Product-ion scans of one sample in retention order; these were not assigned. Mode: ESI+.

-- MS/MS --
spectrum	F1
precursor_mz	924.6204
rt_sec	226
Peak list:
86.050: 12;
211.118: 20;
310.197: 41;
326.231: 12;
377.166: 12;
393.239: 18;
409.271: 23;
411.249: 12;
439.319: 12;
492.315: 13;
510.324: 35;
581.366: 14;
591.386: 16;
609.400: 24;
680.437: 46;
681.440: 14;
793.524: 27;
921.486: 18;
922.018: 11;
922.467: 16;
922.518: 16;
924.620: 100

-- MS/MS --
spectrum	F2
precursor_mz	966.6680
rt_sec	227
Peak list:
86.048: 6;
114.086: 100;
120.041: 6;
211.118: 6;
352.246: 7;
451.319: 11;
452.325: 6;
537.260: 6;
552.368: 12;
633.433: 7;
651.447: 21;
652.452: 9;
722.483: 39;
723.486: 14;
835.572: 20;
836.574: 13;
963.378: 6;
963.506: 14;
963.566: 8;
964.446: 10;
964.506: 18;
966.669: 34

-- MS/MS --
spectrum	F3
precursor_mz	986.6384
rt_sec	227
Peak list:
86.049: 2;
136.038: 1;
152.072: 1;
180.073: 2;
211.119: 1;
293.168: 3;
364.252: 1;
392.244: 3;
393.246: 1;
473.275: 1;
475.287: 2;
493.298: 3;
572.305: 1;
574.359: 2;
592.371: 1;
593.370: 1;
663.408: 3;
983.424: 1;
983.482: 2;
983.537: 1;
984.488: 2;
986.638: 100

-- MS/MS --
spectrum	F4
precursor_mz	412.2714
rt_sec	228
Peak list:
70.013: 34;
80.984: 10;
86.049: 11;
96.000: 18;
137.024: 9;
138.054: 8;
151.042: 7;
154.089: 100;
155.091: 10;
162.057: 10;
163.052: 9;
182.088: 66;
183.090: 13;
186.065: 8;
195.059: 13;
221.055: 7;
352.140: 8;
392.136: 8;
410.157: 17;
410.188: 19;
410.241: 9;
412.274: 8

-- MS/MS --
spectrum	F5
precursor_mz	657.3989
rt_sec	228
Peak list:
80.985: 12;
86.049: 24;
120.040: 11;
158.084: 11;
183.120: 52;
186.082: 12;
211.119: 45;
217.108: 24;
228.148: 100;
229.132: 18;
245.108: 30;
281.131: 26;
283.148: 62;
284.149: 14;
286.174: 13;
296.145: 47;
314.170: 16;
654.270: 20;
654.314: 22;
655.202: 13;
655.277: 25;
655.366: 29

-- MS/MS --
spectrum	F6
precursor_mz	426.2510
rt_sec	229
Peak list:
80.983: 17;
86.049: 34;
96.000: 21;
98.052: 21;
136.040: 16;
151.043: 17;
154.051: 47;
163.008: 16;
168.070: 100;
182.088: 18;
195.059: 61;
196.067: 55;
233.106: 26;
246.092: 17;
257.146: 14;
269.111: 15;
292.184: 48;
382.160: 15;
383.193: 15;
424.137: 21;
424.172: 37;
424.243: 16

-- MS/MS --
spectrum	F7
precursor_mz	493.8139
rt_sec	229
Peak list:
80.984: 23;
86.050: 100;
120.040: 21;
128.104: 88;
132.064: 30;
152.072: 26;
157.101: 22;
180.071: 44;
195.060: 44;
207.122: 17;
208.105: 18;
223.121: 20;
233.103: 24;
245.163: 33;
250.095: 19;
251.118: 30;
263.115: 30;
293.171: 29;
450.190: 20;
491.207: 53;
491.268: 41;
492.201: 64

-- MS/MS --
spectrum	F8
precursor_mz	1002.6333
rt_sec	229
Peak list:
180.073: 1;
293.169: 1;
364.248: 1;
392.244: 1;
475.287: 1;
487.286: 1;
493.296: 1;
574.354: 1;
588.338: 1;
592.368: 1;
663.408: 1;
687.409: 1;
758.442: 1;
871.535: 1;
889.553: 1;
984.622: 1;
999.551: 1;
1000.521: 1;
1000.620: 1;
1002.634: 100

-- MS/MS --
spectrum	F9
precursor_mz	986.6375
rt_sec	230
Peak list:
86.048: 2;
120.041: 1;
136.039: 1;
138.091: 2;
140.107: 2;
163.007: 2;
180.070: 2;
226.096: 1;
229.130: 2;
293.171: 2;
338.196: 2;
392.243: 2;
442.284: 1;
494.301: 1;
555.367: 2;
663.412: 2;
982.477: 2;
983.479: 3;
983.566: 2;
984.441: 2;
984.516: 3;
986.639: 100

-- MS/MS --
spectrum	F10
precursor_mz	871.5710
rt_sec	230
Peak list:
185.137: 10;
211.120: 7;
213.134: 35;
227.152: 19;
320.145: 63;
321.147: 10;
326.229: 86;
327.232: 18;
340.246: 21;
411.325: 19;
433.235: 16;
434.243: 9;
439.322: 100;
440.323: 25;
453.335: 14;
524.411: 11;
552.411: 48;
553.414: 20;
868.368: 8;
868.442: 10;
868.480: 10;
869.450: 9

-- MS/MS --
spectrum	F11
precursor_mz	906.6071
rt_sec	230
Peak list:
150.055: 30;
197.100: 20;
211.118: 33;
263.156: 25;
292.184: 30;
310.197: 78;
381.276: 21;
390.229: 32;
393.240: 65;
409.272: 25;
473.270: 32;
491.277: 33;
492.313: 87;
493.314: 22;
572.344: 31;
590.354: 33;
591.383: 70;
661.394: 64;
662.410: 39;
774.483: 20;
904.456: 20;
906.607: 100

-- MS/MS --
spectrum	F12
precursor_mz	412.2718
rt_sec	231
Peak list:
70.014: 21;
80.984: 10;
86.049: 33;
95.004: 7;
95.999: 14;
110.017: 14;
137.023: 8;
138.093: 11;
142.087: 12;
152.073: 13;
154.089: 100;
155.093: 10;
167.088: 12;
182.088: 64;
186.061: 7;
195.059: 21;
218.089: 7;
225.206: 8;
269.150: 9;
392.170: 8;
410.156: 18;
410.264: 11

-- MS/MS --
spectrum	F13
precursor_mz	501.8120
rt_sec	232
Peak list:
80.985: 14;
86.049: 100;
120.041: 19;
132.064: 38;
149.073: 14;
152.072: 30;
157.101: 22;
180.072: 35;
185.100: 16;
195.059: 21;
211.118: 16;
245.163: 39;
274.135: 12;
277.134: 13;
293.166: 14;
388.208: 10;
390.229: 17;
392.241: 10;
487.285: 12;
489.301: 13;
499.212: 21;
500.234: 31

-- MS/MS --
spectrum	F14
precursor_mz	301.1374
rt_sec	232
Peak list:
83.012: 4;
91.008: 5;
103.011: 6;
105.027: 10;
107.006: 5;
111.050: 11;
120.041: 4;
124.023: 4;
126.076: 3;
131.010: 3;
137.034: 7;
138.041: 15;
146.060: 9;
152.060: 6;
153.068: 100;
154.072: 8;
192.074: 8;
210.072: 4;
229.147: 20;
255.131: 4;
257.143: 14;
301.139: 28

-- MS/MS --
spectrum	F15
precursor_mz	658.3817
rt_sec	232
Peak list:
70.013: 14;
80.984: 6;
86.050: 10;
120.040: 7;
136.039: 8;
158.084: 9;
183.119: 10;
195.058: 7;
211.117: 11;
217.109: 14;
228.149: 15;
229.131: 100;
230.134: 11;
245.106: 18;
281.130: 12;
283.148: 43;
284.149: 7;
473.277: 8;
655.279: 8;
655.364: 8;
656.274: 7;
656.326: 10

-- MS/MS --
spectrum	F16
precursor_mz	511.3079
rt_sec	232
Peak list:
72.029: 17;
80.985: 19;
86.048: 46;
95.998: 16;
116.029: 42;
120.040: 20;
132.066: 16;
152.073: 36;
166.090: 15;
180.072: 24;
195.060: 100;
209.138: 21;
228.078: 17;
229.129: 25;
237.136: 32;
243.127: 19;
244.111: 15;
265.134: 39;
463.188: 17;
508.199: 23;
508.237: 27;
509.205: 40

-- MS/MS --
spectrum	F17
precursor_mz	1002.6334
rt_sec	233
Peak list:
152.073: 1;
277.135: 2;
293.164: 1;
310.198: 1;
390.228: 5;
489.302: 6;
490.305: 2;
572.346: 4;
590.353: 5;
591.362: 1;
671.416: 5;
672.417: 2;
689.429: 4;
690.422: 1;
760.464: 11;
761.469: 6;
871.542: 1;
873.553: 3;
874.558: 2;
1000.505: 1;
1000.608: 2;
1002.634: 100

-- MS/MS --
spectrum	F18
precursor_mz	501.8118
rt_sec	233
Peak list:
80.985: 23;
86.049: 90;
120.039: 24;
132.063: 39;
140.070: 22;
152.073: 20;
157.100: 35;
168.069: 36;
180.073: 23;
185.099: 25;
195.061: 40;
239.117: 45;
244.074: 19;
245.164: 42;
246.132: 18;
279.113: 26;
390.229: 18;
392.205: 100;
393.236: 14;
499.212: 52;
499.252: 34;
500.230: 40

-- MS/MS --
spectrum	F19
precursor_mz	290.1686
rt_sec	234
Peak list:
95.999: 3;
120.039: 3;
137.031: 3;
148.053: 6;
162.060: 3;
164.045: 3;
166.054: 3;
168.021: 4;
176.049: 7;
203.056: 3;
204.050: 8;
205.057: 14;
220.116: 4;
232.111: 3;
244.113: 4;
246.092: 3;
247.109: 11;
248.117: 100;
249.120: 15;
262.172: 8;
288.107: 6;
290.169: 30

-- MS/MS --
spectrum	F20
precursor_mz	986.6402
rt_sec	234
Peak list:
86.048: 1;
136.037: 2;
140.108: 1;
163.007: 3;
180.072: 2;
211.120: 2;
229.130: 4;
245.099: 1;
293.169: 4;
342.227: 2;
392.245: 4;
472.285: 2;
473.274: 2;
475.291: 2;
493.300: 3;
609.357: 1;
663.397: 2;
983.479: 4;
984.431: 3;
984.503: 4;
984.561: 4;
986.638: 100

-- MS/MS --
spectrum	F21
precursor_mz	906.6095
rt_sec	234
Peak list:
120.041: 14;
211.118: 13;
282.164: 15;
291.153: 14;
292.185: 36;
310.197: 25;
390.230: 20;
393.240: 22;
491.281: 16;
492.307: 35;
572.342: 19;
590.350: 18;
591.380: 16;
592.390: 18;
661.396: 27;
662.420: 23;
663.445: 22;
903.427: 16;
903.482: 18;
904.425: 20;
904.494: 18;
906.609: 100

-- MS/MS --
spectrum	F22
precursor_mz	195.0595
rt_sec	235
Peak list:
83.012: 5;
108.997: 3;
110.029: 21;
123.003: 10;
138.029: 100;
139.032: 6;
195.060: 32

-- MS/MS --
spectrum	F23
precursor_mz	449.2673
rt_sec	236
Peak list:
86.048: 3;
95.998: 3;
120.040: 8;
136.038: 3;
146.023: 4;
163.008: 3;
165.105: 3;
166.053: 3;
178.058: 3;
188.045: 4;
190.058: 3;
193.105: 5;
195.059: 8;
202.062: 3;
219.084: 3;
221.104: 15;
233.102: 3;
258.091: 3;
259.086: 7;
266.165: 9;
447.176: 4;
449.267: 100

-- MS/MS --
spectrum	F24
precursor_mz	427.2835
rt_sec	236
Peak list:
80.982: 9;
86.049: 100;
95.997: 12;
116.029: 11;
120.041: 9;
124.035: 13;
136.038: 10;
137.022: 13;
151.041: 12;
152.073: 11;
156.069: 29;
195.060: 27;
200.043: 12;
245.096: 10;
269.114: 11;
292.181: 14;
297.164: 10;
323.119: 10;
328.127: 10;
425.161: 12;
425.200: 14;
425.238: 11

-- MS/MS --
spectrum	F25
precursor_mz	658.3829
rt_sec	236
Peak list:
70.013: 11;
86.049: 16;
120.039: 14;
136.039: 12;
183.120: 29;
195.060: 13;
211.118: 20;
217.109: 17;
228.147: 18;
229.131: 100;
230.134: 16;
245.105: 17;
281.131: 31;
283.147: 34;
296.140: 11;
473.271: 12;
655.263: 11;
655.333: 11;
655.360: 11;
656.256: 16;
656.307: 10;
656.353: 14

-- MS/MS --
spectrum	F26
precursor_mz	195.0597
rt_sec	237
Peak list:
83.012: 5;
108.997: 3;
110.029: 21;
123.003: 11;
138.029: 100;
139.032: 7;
195.060: 30

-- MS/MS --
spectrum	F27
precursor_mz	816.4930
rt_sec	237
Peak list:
86.049: 12;
136.039: 99;
137.042: 9;
157.100: 6;
185.099: 9;
235.085: 11;
245.164: 11;
310.197: 8;
338.194: 49;
339.196: 10;
348.179: 11;
473.271: 33;
474.274: 8;
479.281: 5;
501.267: 100;
502.270: 30;
503.273: 5;
572.307: 93;
573.310: 31;
574.315: 6;
685.395: 16;
686.400: 7

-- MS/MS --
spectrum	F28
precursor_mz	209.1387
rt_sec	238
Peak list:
80.985: 10;
94.021: 9;
95.997: 10;
111.013: 52;
112.019: 10;
122.021: 12;
122.041: 10;
124.023: 21;
135.055: 15;
137.035: 19;
138.044: 11;
138.091: 13;
139.050: 100;
150.053: 10;
151.054: 15;
153.068: 29;
154.041: 12;
165.070: 23;
166.087: 11;
180.096: 19;
181.102: 11;
209.140: 52

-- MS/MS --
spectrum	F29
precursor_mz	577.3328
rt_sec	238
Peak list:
80.985: 14;
86.048: 34;
95.005: 15;
120.041: 33;
136.038: 13;
168.071: 15;
195.061: 36;
196.104: 24;
207.123: 100;
211.117: 19;
235.120: 76;
236.128: 15;
265.132: 14;
334.162: 15;
371.173: 18;
418.238: 70;
419.244: 20;
446.236: 20;
574.254: 23;
575.238: 26;
575.305: 25;
577.332: 42

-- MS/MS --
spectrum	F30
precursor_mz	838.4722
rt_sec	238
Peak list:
86.049: 1;
136.039: 2;
338.196: 1;
421.275: 1;
427.712: 1;
501.266: 1;
502.268: 1;
520.349: 1;
572.307: 1;
573.308: 1;
612.300: 1;
679.379: 1;
725.389: 11;
726.391: 4;
727.392: 1;
835.420: 1;
835.566: 1;
836.342: 1;
836.425: 1;
836.505: 1;
836.569: 1;
838.476: 100

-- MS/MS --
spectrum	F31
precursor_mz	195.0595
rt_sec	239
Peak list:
83.012: 5;
108.997: 4;
110.029: 23;
123.003: 11;
138.029: 100;
139.032: 6;
195.060: 30

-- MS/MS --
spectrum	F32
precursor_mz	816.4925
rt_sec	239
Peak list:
86.049: 14;
136.039: 100;
137.042: 9;
157.100: 6;
185.100: 10;
235.084: 12;
245.164: 12;
310.197: 8;
316.208: 5;
338.194: 51;
339.197: 8;
348.179: 10;
473.271: 32;
474.273: 8;
479.282: 5;
501.267: 88;
502.269: 26;
503.273: 5;
572.307: 77;
573.310: 24;
685.394: 12;
686.398: 5

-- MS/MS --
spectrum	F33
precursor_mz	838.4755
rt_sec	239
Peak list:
86.048: 1;
136.039: 1;
229.130: 1;
327.175: 1;
338.194: 1;
421.272: 2;
473.262: 1;
501.266: 1;
520.341: 1;
572.307: 1;
612.303: 1;
679.378: 1;
725.388: 9;
726.392: 3;
835.330: 1;
835.411: 1;
835.519: 1;
835.569: 1;
836.355: 1;
836.425: 2;
836.569: 1;
838.476: 100

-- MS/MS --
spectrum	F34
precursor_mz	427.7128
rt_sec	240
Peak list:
86.048: 100;
95.999: 15;
195.060: 36;
196.104: 15;
267.089: 14;
271.125: 13;
286.137: 14;
287.123: 18;
298.098: 13;
301.123: 12;
315.153: 13;
316.148: 13;
348.163: 51;
348.666: 17;
371.169: 49;
371.669: 17;
380.173: 16;
404.708: 12;
411.181: 16;
425.165: 19;
426.182: 49;
427.713: 65

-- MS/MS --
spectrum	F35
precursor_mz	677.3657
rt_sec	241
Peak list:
80.985: 1;
86.049: 2;
120.042: 1;
183.118: 1;
195.059: 1;
207.086: 1;
228.151: 1;
229.136: 1;
250.130: 2;
347.154: 1;
347.657: 1;
422.196: 2;
450.193: 1;
494.269: 15;
495.276: 4;
496.278: 1;
632.346: 1;
674.357: 1;
675.219: 1;
675.286: 1;
675.354: 2;
677.366: 100

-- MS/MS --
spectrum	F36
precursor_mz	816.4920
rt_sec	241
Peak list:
86.049: 19;
136.038: 100;
137.042: 9;
157.100: 7;
185.099: 12;
235.084: 9;
245.165: 13;
310.198: 8;
338.193: 47;
339.196: 11;
348.178: 14;
473.271: 33;
474.274: 8;
501.267: 90;
502.269: 26;
503.272: 5;
521.293: 7;
572.306: 75;
573.310: 26;
574.310: 5;
685.397: 12;
686.397: 5

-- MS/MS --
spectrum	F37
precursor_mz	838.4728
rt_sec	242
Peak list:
86.048: 3;
120.041: 2;
136.037: 2;
183.122: 2;
211.119: 2;
229.131: 4;
245.097: 2;
245.169: 2;
368.210: 2;
421.269: 3;
473.262: 2;
521.291: 18;
522.296: 5;
725.391: 8;
726.391: 5;
835.420: 7;
835.528: 4;
836.261: 2;
836.316: 2;
836.423: 6;
836.521: 3;
838.476: 100

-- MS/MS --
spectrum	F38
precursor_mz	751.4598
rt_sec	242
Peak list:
70.013: 10;
86.049: 18;
120.040: 11;
183.119: 16;
211.120: 14;
228.147: 42;
229.131: 40;
245.107: 17;
281.131: 16;
282.161: 15;
354.227: 34;
379.220: 10;
428.210: 9;
467.314: 21;
473.272: 9;
521.292: 21;
638.371: 17;
748.326: 10;
748.385: 15;
749.377: 17;
749.431: 14;
751.458: 100

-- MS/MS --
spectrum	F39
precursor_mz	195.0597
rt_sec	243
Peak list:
83.012: 6;
108.997: 4;
110.029: 22;
123.003: 12;
138.029: 100;
139.032: 7;
195.060: 32

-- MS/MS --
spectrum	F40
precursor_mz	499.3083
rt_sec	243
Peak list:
72.030: 3;
86.049: 100;
87.053: 5;
132.064: 9;
142.121: 4;
152.073: 4;
154.087: 3;
156.068: 23;
157.100: 14;
158.104: 3;
180.073: 3;
184.067: 5;
185.098: 5;
195.059: 8;
227.114: 9;
245.164: 24;
246.166: 5;
255.113: 23;
256.115: 6;
275.117: 3;
497.179: 3;
497.237: 5

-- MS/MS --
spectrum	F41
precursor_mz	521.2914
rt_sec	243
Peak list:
86.048: 2;
96.000: 3;
195.060: 4;
207.086: 3;
208.072: 3;
225.098: 2;
295.109: 36;
296.112: 4;
338.193: 3;
362.195: 11;
407.216: 2;
408.202: 90;
409.205: 20;
410.207: 3;
521.292: 100

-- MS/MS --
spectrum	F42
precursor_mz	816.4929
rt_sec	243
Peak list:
86.049: 15;
136.039: 100;
137.042: 9;
185.100: 10;
235.086: 7;
245.165: 12;
310.195: 7;
316.206: 6;
338.194: 34;
339.199: 7;
348.179: 10;
450.251: 11;
473.270: 38;
474.272: 9;
501.266: 74;
502.270: 28;
521.290: 11;
572.307: 61;
573.307: 20;
685.398: 16;
813.415: 8;
816.485: 7

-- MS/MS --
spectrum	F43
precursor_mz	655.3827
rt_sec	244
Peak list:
70.013: 18;
86.049: 8;
120.041: 5;
136.037: 6;
183.120: 58;
184.122: 5;
195.058: 10;
211.119: 26;
228.146: 67;
229.131: 24;
281.131: 100;
282.134: 15;
400.215: 6;
428.210: 22;
429.215: 9;
525.266: 7;
526.269: 4;
652.265: 5;
652.367: 11;
653.234: 5;
653.308: 5;
653.369: 6

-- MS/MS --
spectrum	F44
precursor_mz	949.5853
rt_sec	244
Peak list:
86.049: 4;
225.099: 3;
263.156: 8;
291.154: 3;
310.198: 3;
320.147: 3;
338.196: 8;
437.267: 7;
517.334: 3;
520.311: 11;
521.294: 46;
522.295: 13;
523.297: 3;
538.324: 6;
609.363: 4;
619.382: 10;
630.422: 6;
631.427: 5;
708.433: 9;
946.500: 3;
947.560: 8;
949.585: 100

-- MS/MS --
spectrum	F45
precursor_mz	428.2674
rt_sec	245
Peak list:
86.049: 100;
95.999: 13;
112.071: 8;
120.039: 8;
122.018: 8;
132.064: 18;
151.039: 8;
156.069: 49;
156.106: 8;
157.070: 13;
162.058: 11;
195.058: 30;
243.128: 11;
245.159: 8;
246.127: 9;
255.129: 9;
267.088: 8;
269.107: 8;
270.093: 9;
279.115: 14;
292.137: 8;
426.189: 40

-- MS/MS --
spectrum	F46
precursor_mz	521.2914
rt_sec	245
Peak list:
86.049: 5;
95.999: 4;
120.040: 3;
152.073: 3;
166.089: 3;
180.072: 7;
195.060: 14;
207.087: 4;
208.071: 6;
225.096: 3;
295.109: 39;
296.112: 4;
311.143: 3;
338.192: 5;
362.193: 8;
407.218: 4;
408.202: 76;
409.206: 16;
518.288: 3;
519.211: 4;
519.266: 3;
521.292: 100

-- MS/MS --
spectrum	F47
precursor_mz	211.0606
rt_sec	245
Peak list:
68.993: 7;
115.012: 6;
122.021: 4;
123.055: 5;
124.023: 14;
138.092: 6;
139.050: 46;
140.011: 6;
140.055: 6;
142.031: 5;
153.066: 5;
167.030: 12;
168.036: 6;
169.045: 100;
170.045: 11;
183.024: 4;
185.041: 8;
192.040: 7;
193.048: 58;
194.051: 5;
209.139: 12;
211.061: 88

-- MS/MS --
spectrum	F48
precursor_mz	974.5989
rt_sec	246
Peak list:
225.100: 1;
338.194: 1;
339.199: 1;
437.271: 1;
438.271: 1;
520.307: 1;
521.308: 1;
539.325: 1;
619.379: 1;
620.384: 1;
621.383: 1;
638.391: 1;
708.427: 1;
709.431: 2;
710.436: 1;
822.532: 1;
823.521: 1;
861.512: 2;
862.517: 1;
971.556: 1;
972.549: 1;
974.600: 100

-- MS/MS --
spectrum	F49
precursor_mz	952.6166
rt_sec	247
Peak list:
225.099: 17;
310.196: 10;
338.194: 36;
339.197: 6;
393.240: 7;
406.262: 7;
437.269: 34;
438.271: 7;
519.350: 11;
520.310: 31;
521.313: 10;
538.321: 20;
619.383: 44;
620.385: 16;
630.424: 9;
632.439: 6;
637.393: 16;
708.433: 36;
709.436: 15;
821.521: 8;
949.586: 100;
950.588: 60

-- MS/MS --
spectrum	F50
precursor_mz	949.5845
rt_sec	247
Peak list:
225.099: 9;
263.155: 4;
310.197: 5;
320.146: 4;
338.194: 20;
393.239: 3;
406.263: 5;
437.269: 17;
519.351: 9;
520.309: 17;
521.305: 6;
538.321: 13;
619.382: 25;
620.388: 6;
630.424: 7;
632.438: 4;
637.394: 9;
708.432: 20;
709.437: 5;
821.517: 5;
947.607: 3;
949.585: 100

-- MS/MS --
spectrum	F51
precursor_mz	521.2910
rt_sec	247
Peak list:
80.985: 6;
86.049: 13;
120.040: 6;
136.037: 6;
166.054: 4;
179.087: 7;
180.072: 10;
183.123: 5;
195.059: 19;
207.086: 6;
208.071: 4;
247.160: 6;
248.155: 7;
295.110: 37;
296.113: 8;
362.194: 12;
407.218: 4;
408.202: 98;
409.206: 23;
519.209: 7;
519.268: 6;
521.290: 100

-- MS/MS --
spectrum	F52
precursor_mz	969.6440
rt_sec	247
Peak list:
120.040: 18;
225.100: 31;
245.166: 17;
272.141: 14;
310.198: 25;
338.194: 46;
393.238: 17;
437.270: 78;
438.268: 19;
520.312: 59;
521.297: 34;
538.320: 35;
619.380: 100;
620.390: 28;
621.388: 12;
637.394: 33;
708.434: 99;
709.440: 39;
821.519: 29;
825.556: 14;
966.556: 13;
967.482: 13

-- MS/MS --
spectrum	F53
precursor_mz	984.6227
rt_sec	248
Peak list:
86.049: 3;
228.147: 3;
229.133: 4;
267.188: 3;
293.166: 3;
310.197: 3;
390.232: 6;
393.242: 5;
442.254: 3;
475.280: 3;
489.302: 4;
555.339: 3;
570.328: 6;
572.343: 9;
671.414: 4;
672.414: 3;
742.459: 6;
981.511: 3;
981.562: 4;
982.510: 5;
982.614: 3;
984.623: 100

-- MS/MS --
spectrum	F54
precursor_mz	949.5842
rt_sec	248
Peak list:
225.098: 3;
263.155: 4;
291.154: 2;
293.169: 3;
310.199: 2;
320.145: 4;
338.193: 8;
406.261: 3;
437.267: 7;
519.350: 5;
520.309: 8;
521.307: 3;
538.321: 5;
602.428: 3;
619.383: 9;
630.422: 6;
631.426: 3;
632.437: 3;
637.398: 3;
708.430: 7;
947.535: 4;
949.585: 100

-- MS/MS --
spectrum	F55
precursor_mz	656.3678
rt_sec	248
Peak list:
70.013: 10;
156.069: 2;
183.119: 4;
229.131: 100;
230.134: 12;
253.134: 3;
281.132: 45;
282.135: 7;
428.211: 4

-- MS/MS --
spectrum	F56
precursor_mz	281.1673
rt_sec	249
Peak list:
81.021: 4;
84.032: 10;
94.020: 4;
122.057: 4;
125.032: 5;
137.033: 6;
138.044: 6;
151.050: 7;
152.059: 19;
153.062: 3;
164.110: 4;
165.070: 4;
167.086: 100;
168.090: 12;
194.114: 5;
209.067: 5;
209.138: 82;
210.143: 8;
235.157: 13;
266.144: 11;
279.103: 4;
281.168: 96

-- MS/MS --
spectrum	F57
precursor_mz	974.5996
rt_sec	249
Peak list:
86.048: 2;
229.131: 5;
251.116: 4;
463.286: 2;
527.281: 6;
546.324: 3;
547.304: 2;
564.338: 2;
620.389: 3;
645.400: 2;
663.411: 2;
678.353: 5;
679.351: 3;
709.446: 2;
710.438: 2;
734.455: 4;
861.507: 2;
971.481: 2;
971.559: 2;
971.628: 2;
972.539: 4;
974.600: 100

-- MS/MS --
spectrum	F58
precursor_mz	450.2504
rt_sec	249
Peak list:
70.013: 8;
80.984: 14;
86.048: 11;
120.041: 32;
166.054: 12;
176.076: 11;
179.089: 18;
182.088: 45;
184.107: 10;
195.062: 26;
207.087: 23;
210.086: 13;
224.066: 16;
271.186: 11;
280.127: 12;
337.159: 100;
338.168: 14;
340.115: 10;
448.169: 13;
448.233: 9;
448.273: 30;
450.250: 88

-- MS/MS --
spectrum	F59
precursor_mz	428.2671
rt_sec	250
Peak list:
86.050: 100;
95.999: 30;
120.040: 19;
154.090: 16;
156.070: 31;
166.056: 11;
195.060: 35;
212.080: 11;
230.061: 10;
233.104: 12;
241.096: 12;
243.127: 25;
246.125: 13;
252.081: 11;
271.124: 16;
289.142: 10;
301.136: 11;
335.125: 10;
382.160: 10;
405.226: 11;
426.157: 29;
426.297: 13

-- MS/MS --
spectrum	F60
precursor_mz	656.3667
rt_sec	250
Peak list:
70.013: 18;
156.067: 3;
183.119: 5;
184.078: 5;
195.060: 2;
217.108: 2;
229.131: 100;
230.135: 14;
281.132: 45;
282.134: 10;
428.211: 4

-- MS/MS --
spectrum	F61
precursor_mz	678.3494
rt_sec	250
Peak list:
86.049: 3;
120.041: 2;
183.120: 2;
195.057: 3;
207.086: 7;
229.130: 8;
282.164: 2;
382.163: 5;
422.200: 2;
468.204: 4;
473.271: 2;
495.253: 8;
496.256: 3;
565.263: 34;
566.266: 8;
567.269: 2;
675.321: 2;
675.374: 3;
676.264: 3;
676.326: 3;
676.370: 3;
678.351: 100

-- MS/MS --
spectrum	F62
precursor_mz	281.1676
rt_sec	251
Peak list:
95.004: 6;
137.033: 11;
138.041: 7;
142.087: 6;
151.050: 10;
152.061: 14;
166.127: 6;
167.086: 78;
168.090: 14;
186.061: 5;
193.105: 7;
194.115: 16;
209.063: 6;
209.139: 100;
210.071: 5;
210.140: 15;
212.043: 7;
235.158: 12;
252.079: 8;
266.143: 12;
279.099: 6;
281.168: 89

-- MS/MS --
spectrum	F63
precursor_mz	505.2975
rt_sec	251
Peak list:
86.048: 6;
132.042: 9;
150.057: 51;
151.060: 5;
178.055: 30;
179.060: 5;
180.119: 10;
195.060: 15;
208.118: 12;
219.124: 14;
236.116: 53;
247.122: 4;
263.155: 4;
264.114: 14;
275.121: 5;
299.182: 5;
321.214: 6;
349.210: 100;
350.216: 11;
377.208: 6;
395.219: 9;
503.231: 4

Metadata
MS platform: impact HD
This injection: run type: medium control; time: day 0; material: ground coffee culture extract; extract: 50% methanol in water
Dataset: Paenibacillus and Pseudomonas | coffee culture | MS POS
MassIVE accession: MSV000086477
